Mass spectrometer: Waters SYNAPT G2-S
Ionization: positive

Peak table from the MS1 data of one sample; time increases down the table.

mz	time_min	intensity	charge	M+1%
595.306	19.13	2.3e2	-	-
360.357	19.14	2.4e2	-	-
333.334	19.14	2.6e2	-	-
357.162	19.15	2.5e2	-	-
284.328	19.15	2.3e2	-	-
135.925	19.15	2.1e2	-	-
587.858	19.16	5.0e2	-	-
341.089	19.16	3.5e2	-	-
137.987	19.16	4.2e2	-	-
357.167	19.16	3.7e2	-	-
523.254	19.17	4.0e2	-	-
125.985	19.17	3.1e2	-	-
512.804	19.18	2.2e2	-	-
521.820	19.18	2.9e2	-	-
115.956	19.18	2.4e2	-	-
556.830	19.19	2.2e2	-	-
105.033	19.19	2.2e2	-	-
627.313	19.19	3.3e2	-	-
615.311	19.20	3.0e2	-	-
587.363	19.20	2.2e2	-	-
279.090	19.20	4.2e2	-	-
534.819	19.20	3.2e2	-	-
133.061	19.21	3.1e2	-	-
217.103	19.21	2.1e2	-	-
124.085	19.21	3.2e2	-	-
541.267	19.21	2.1e2	-	-
556.267	19.21	2.7e2	-	-
512.803	19.21	2.2e2	-	-
272.256	19.22	4.3e2	1	23
341.090	19.22	4.1e2	-	-
333.326	19.22	2.9e2	-	-
327.074	19.22	2.8e2	-	-
135.925	19.23	2.6e2	-	-
469.180	19.23	4.5e2	-	-
272.254	19.23	4.3e2	-	-
512.807	19.25	3.3e2	2	49
402.353	19.25	3.0e2	-	-
279.092	19.25	2.9e2	-	-
133.063	19.26	2.6e2	-	-
920.555	19.26	2.6e2	1	46
544.340	19.26	2.2e2	-	-
298.310	19.26	2.7e2	-	-
141.982	19.26	2.5e2	-	-
313.139	19.27	2.8e2	-	-
365.132	19.27	3.3e2	-	-
325.210	19.27	2.5e2	1	30
105.069	19.28	4.9e2	-	-
627.308	19.28	2.5e2	-	-
284.328	19.28	2.5e2	-	-
121.027	19.29	4.5e2	-	-
490.795	19.29	2.4e2	-	-
522.327	19.29	2.9e2	-	-
980.577	19.29	2.5e2	1	61
631.282	19.29	2.6e2	-	-
621.334	19.29	2.6e2	-	-
876.519	19.29	2.5e2	1	52
137.988	19.30	2.6e2	-	-
341.089	19.30	4.8e2	-	-
279.089	19.30	2.3e2	-	-
299.158	19.30	2.2e2	-	-
523.255	19.34	2.3e2	-	-
428.369	19.34	2.5e2	1	28
477.294	19.35	4.2e2	-	-
579.320	19.35	2.9e2	-	-
936.556	19.35	2.3e2	-	-
416.368	19.36	4.9e2	-	-
133.929	19.36	2.9e2	-	-
607.343	19.36	2.7e2	-	-
892.524	19.37	4.0e2	1	54
611.342	19.37	2.3e2	-	-
892.538	19.38	3.3e2	-	-
357.168	19.38	2.7e2	-	-
848.510	19.38	2.8e2	-	-
125.985	19.38	2.6e2	-	-
849.509	19.38	3.5e2	-	-
327.073	19.38	2.2e2	-	-
607.349	19.39	2.1e2	-	-
848.503	19.39	4.7e2	-	-
594.332	19.39	4.6e2	-	-
279.090	19.39	3.4e2	-	-
358.364	19.40	4.8e2	-	-
327.380	19.40	2.7e2	-	-
485.253	19.40	4.0e2	-	-
351.097	19.40	3.4e2	-	-
136.061	19.40	2.8e2	-	-
133.063	19.40	2.7e2	-	-
428.363	19.40	2.2e2	-	-
357.167	19.41	2.4e2	-	-
273.183	19.41	2.2e2	-	-
849.496	19.42	2.3e2	-	-
225.109	19.42	3.7e2	-	-
369.380	19.42	3.6e2	-	-
399.245	19.42	3.5e2	-	-
298.307	19.42	2.9e2	-	-
490.207	19.42	2.4e2	-	-
505.179	19.42	2.2e2	-	-
205.084	19.43	3.3e2	-	-
402.354	19.43	3.0e2	-	-
579.314	19.43	3.5e2	-	-
489.208	19.44	2.9e2	-	-
595.330	19.44	2.3e2	-	-
139.988	19.45	5.3e2	-	-
369.376	19.45	3.8e2	-	-
369.380	19.46	3.5e2	-	-
341.090	19.46	3.2e2	-	-
302.141	19.46	2.9e2	-	-
627.312	19.47	3.4e2	-	-
255.173	19.47	2.3e2	-	-
760.449	19.47	2.2e2	-	-
484.251	19.47	5.2e2	-	-
135.925	19.47	2.2e2	-	-
333.330	19.48	4.9e2	-	-
594.333	19.48	4.9e2	1	39
163.037	19.48	2.7e2	-	-
121.028	19.48	2.4e2	-	-
621.324	19.49	3.5e2	-	-
136.061	19.49	2.7e2	-	-
480.199	19.49	2.4e2	-	-
269.097	19.50	2.2e2	-	-
357.167	19.50	2.1e2	-	-
163.073	19.51	2.7e2	-	-
615.312	19.51	2.3e2	-	-
284.329	19.51	2.3e2	-	-
335.118	19.52	3.2e2	-	-
105.033	19.52	2.1e2	-	-
627.315	19.53	4.5e2	-	-
399.242	19.53	3.4e2	-	-
428.368	19.53	2.3e2	-	-
100.956	19.57	3.4e2	-	-
141.981	19.57	2.7e2	-	-
611.342	19.57	2.2e2	-	-
284.329	19.57	2.2e2	-	-
137.986	19.58	2.7e2	-	-
615.310	19.59	2.3e2	-	-
603.319	19.59	2.4e2	-	-
341.091	19.60	2.4e2	-	-
91.054	19.62	2.3e2	-	-
607.349	19.62	2.6e2	-	-
302.140	19.62	2.5e2	-	-
621.324	19.63	2.9e2	-	-
163.037	19.63	2.5e2	-	-
205.083	19.63	2.2e2	-	-
399.244	19.63	3.3e2	-	-
594.331	19.64	3.6e2	-	-
333.330	19.64	4.9e2	-	-
480.196	19.64	4.3e2	-	-
341.088	19.64	3.0e2	-	-
627.317	19.64	3.0e2	-	-
298.305	19.64	2.4e2	-	-
327.074	19.65	3.9e2	-	-
313.220	19.65	2.8e2	-	-
124.085	19.66	3.0e2	-	-
136.060	19.66	2.4e2	-	-
304.296	19.66	2.4e2	-	-
621.326	19.66	3.4e2	1	34
96.960	19.67	3.8e2	-	-
194.115	19.67	2.3e2	-	-
607.346	19.67	2.2e2	-	-
141.982	19.67	3.7e2	-	-
428.365	19.67	2.7e2	-	-
125.985	19.68	3.5e2	-	-
99.511	19.68	2.3e2	-	-
105.032	19.68	2.2e2	-	-
269.095	19.68	2.1e2	-	-
313.220	19.69	2.2e2	-	-
357.164	19.70	2.2e2	-	-
326.374	19.71	4.2e2	-	-
105.069	19.71	2.7e2	-	-
595.328	19.71	2.7e2	-	-
133.062	19.71	2.5e2	-	-
149.023	19.72	4.9e2	-	-
341.090	19.73	2.9e2	-	-
594.327	19.73	3.3e2	-	-
269.097	19.73	2.4e2	-	-
395.201	19.74	2.7e2	-	-
365.130	19.74	2.6e2	-	-
327.073	19.75	3.1e2	-	-
136.060	19.76	2.3e2	-	-
611.335	19.76	2.3e2	-	-
603.312	19.76	3.0e2	-	-
522.591	19.79	2.8e2	-	-
113.962	19.79	2.4e2	-	-
100.956	19.80	3.0e2	-	-
335.126	19.80	2.6e2	-	-
360.359	19.80	2.9e2	-	-
199.179	19.80	2.3e2	-	-
627.313	19.81	3.8e2	-	-
597.322	19.82	2.3e2	-	-
621.323	19.82	3.2e2	1	50
136.061	19.83	2.6e2	-	-
611.339	19.83	3.0e2	-	-
125.985	19.83	2.5e2	-	-
96.960	19.84	4.5e2	-	-
133.929	19.84	3.2e2	-	-
99.511	19.85	2.3e2	-	-
571.422	19.85	2.1e2	2	42
269.095	19.85	3.3e2	-	-
365.131	19.85	2.5e2	-	-
342.368	19.87	4.2e2	-	-
603.313	19.87	3.1e2	-	-
416.368	19.88	3.0e2	-	-
481.202	19.88	4.1e2	-	-
341.089	19.88	3.0e2	-	-
579.314	19.89	2.8e2	-	-
141.981	19.90	3.6e2	-	-
133.062	19.90	2.2e2	-	-
135.926	19.90	2.1e2	-	-
428.366	19.90	3.0e2	-	-
611.339	19.91	4.0e2	-	-
327.074	19.91	3.0e2	-	-
149.023	19.91	2.5e2	-	-
594.331	19.91	3.6e2	-	-
335.123	19.92	3.2e2	-	-
136.061	19.92	2.7e2	-	-
399.245	19.93	2.2e2	-	-
621.326	19.93	4.0e2	1	44
171.147	19.93	3.2e2	-	-
96.960	19.94	4.6e2	-	-
481.205	19.95	3.0e2	-	-
627.313	19.95	2.4e2	-	-
327.247	19.95	2.2e2	-	-
133.931	19.95	2.3e2	-	-
333.333	19.97	3.4e2	-	-
295.207	19.97	3.2e2	-	-
746.512	19.98	2.8e2	-	-
326.375	19.99	2.1e2	-	-
523.347	20.02	2.4e2	-	-
124.086	20.03	2.9e2	-	-
659.466	20.03	2.9e2	-	-
135.925	20.03	2.8e2	-	-
326.370	20.04	2.4e2	-	-
702.488	20.05	4.6e2	1	19
561.308	20.05	2.3e2	-	-
658.460	20.06	5.3e2	-	-
326.375	20.06	2.1e2	-	-
640.578	20.07	2.4e2	-	-
395.202	20.07	2.2e2	-	-
561.314	20.07	2.1e2	-	-
341.086	20.07	2.2e2	-	-
100.956	20.08	2.7e2	-	-
481.204	20.08	2.3e2	-	-
502.339	20.09	2.3e2	-	-
335.124	20.10	2.4e2	-	-
338.338	20.10	2.3e2	-	-
615.443	20.10	4.2e2	-	-
269.096	20.10	2.5e2	-	-
431.389	20.10	2.2e2	-	-
603.312	20.11	4.6e2	-	-
593.340	20.11	2.9e2	-	-
658.461	20.12	4.0e2	-	-
327.073	20.12	3.2e2	-	-
594.332	20.12	2.5e2	-	-
615.433	20.12	2.1e2	-	-
215.123	20.12	2.6e2	-	-
571.417	20.13	5.1e2	-	-
283.220	20.13	2.4e2	-	-
524.355	20.14	2.2e2	-	-
199.178	20.14	2.1e2	-	-
603.315	20.15	4.4e2	-	-
171.147	20.16	3.6e2	-	-
99.512	20.16	2.3e2	-	-
149.059	20.16	2.1e2	-	-
335.122	20.17	2.4e2	-	-
457.323	20.17	3.4e2	-	-
365.131	20.17	3.3e2	-	-
327.249	20.17	2.9e2	-	-
614.443	20.18	2.4e2	-	-
658.471	20.18	2.8e2	-	-
621.333	20.18	2.4e2	-	-
593.340	20.18	2.1e2	-	-
149.022	20.19	3.3e2	-	-
335.121	20.19	2.4e2	-	-
627.312	20.19	2.2e2	-	-
133.062	20.20	2.6e2	-	-
125.985	20.20	2.2e2	-	-
579.318	20.21	2.5e2	-	-
482.367	20.21	4.0e2	-	-
428.365	20.21	3.2e2	-	-
438.337	20.21	2.2e2	-	-
482.360	20.22	4.7e2	-	-
369.345	20.22	2.2e2	-	-
658.464	20.22	2.1e2	-	-
311.290	20.25	4.7e2	-	-
428.370	20.25	3.8e2	-	-
431.385	20.25	2.4e2	-	-
100.956	20.25	2.8e2	-	-
361.362	20.26	2.1e2	-	-
428.365	20.26	3.7e2	-	-
401.378	20.27	3.2e2	-	-
577.440	20.27	2.6e2	-	-
327.073	20.27	2.3e2	-	-
136.061	20.27	2.7e2	-	-
137.986	20.27	2.1e2	-	-
269.096	20.28	3.0e2	-	-
603.314	20.28	4.8e2	-	-
105.033	20.29	2.2e2	-	-
400.377	20.30	3.8e2	-	-
135.925	20.30	3.2e2	-	-
124.086	20.31	2.8e2	-	-
149.022	20.31	3.7e2	-	-
400.370	20.31	3.4e2	-	-
399.368	20.33	3.4e2	-	-
549.409	20.33	2.9e2	-	-
100.956	20.33	2.5e2	-	-
522.590	20.34	4.8e2	1	52
273.218	20.34	2.5e2	-	-
640.578	20.34	2.2e2	-	-
227.200	20.36	2.8e2	-	-
313.215	20.36	2.1e2	-	-
621.322	20.36	3.7e2	-	-
327.071	20.36	2.7e2	-	-
255.207	20.37	2.6e2	-	-
430.377	20.37	2.3e2	-	-
279.093	20.38	2.1e2	-	-
313.209	20.39	2.8e2	-	-
333.328	20.39	4.3e2	-	-
678.470	20.40	2.1e2	-	-
611.340	20.40	2.6e2	-	-
100.956	20.40	3.4e2	-	-
135.926	20.40	2.5e2	-	-
526.386	20.40	2.3e2	-	-
236.166	20.40	2.2e2	-	-
604.316	20.41	2.9e2	-	-
255.204	20.41	2.2e2	-	-
395.204	20.41	3.6e2	-	-
327.073	20.41	3.4e2	-	-
149.021	20.41	3.3e2	-	-
326.371	20.41	2.5e2	-	-
326.375	20.41	3.6e2	-	-
133.929	20.43	3.6e2	-	-
593.329	20.43	4.8e2	-	-
523.590	20.44	2.7e2	-	-
227.199	20.44	2.4e2	-	-
369.120	20.44	3.1e2	-	-
291.226	20.45	2.6e2	-	-
365.130	20.48	2.8e2	-	-
327.078	20.48	3.4e2	-	-
621.327	20.48	2.9e2	-	-
240.229	20.49	2.1e2	-	-
313.211	20.49	2.9e2	-	-
135.925	20.49	2.2e2	-	-
281.244	20.50	2.2e2	-	-
590.417	20.50	3.7e2	-	-
269.096	20.50	3.1e2	-	-
621.323	20.51	2.7e2	-	-
502.371	20.51	2.2e2	-	-
133.062	20.51	2.2e2	-	-
607.343	20.51	2.2e2	-	-
523.594	20.51	2.7e2	-	-
333.334	20.52	2.4e2	-	-
170.095	20.52	2.3e2	-	-
149.023	20.53	4.9e2	-	-
546.390	20.53	2.7e2	-	-
338.337	20.53	2.5e2	-	-
577.440	20.54	2.1e2	-	-
327.072	20.54	2.8e2	-	-
395.202	20.54	3.6e2	-	-
333.330	20.54	2.7e2	-	-
311.290	20.54	2.4e2	-	-
141.982	20.55	3.0e2	-	-
365.129	20.55	2.5e2	-	-
428.368	20.55	2.2e2	-	-
269.098	20.55	3.5e2	-	-
441.320	20.55	2.1e2	-	-
269.245	20.56	2.1e2	-	-
593.329	20.56	3.7e2	-	-
84.959	20.56	2.9e2	-	-
444.400	20.57	4.1e2	-	-
360.361	20.57	3.4e2	-	-
96.961	20.57	3.3e2	-	-
593.334	20.57	3.7e2	1	42
312.358	20.57	3.5e2	-	-
269.096	20.58	2.7e2	-	-
124.086	20.58	3.0e2	-	-
335.121	20.58	2.8e2	-	-
183.100	20.58	3.2e2	-	-
611.341	20.59	2.9e2	-	-
100.956	20.59	2.8e2	-	-
604.373	20.59	2.5e2	-	-
173.130	20.59	2.2e2	-	-
502.366	20.60	4.7e2	1	19
430.383	20.60	3.0e2	-	-
458.342	20.60	2.7e2	-	-
397.289	20.60	2.3e2	-	-
227.127	20.60	2.3e2	-	-
255.208	20.61	2.9e2	-	-
99.969	20.61	2.5e2	-	-
502.361	20.61	2.7e2	-	-
131.084	20.61	2.2e2	-	-
546.393	20.61	2.2e2	-	-
331.222	20.62	4.6e2	-	-
327.073	20.62	3.3e2	-	-
341.089	20.62	2.3e2	-	-
227.197	20.62	2.3e2	-	-
550.620	20.62	2.1e2	-	-
273.218	20.62	2.7e2	-	-
187.124	20.63	3.0e2	-	-
611.341	20.63	2.9e2	-	-
325.208	20.64	2.3e2	-	-
360.358	20.64	3.6e2	-	-
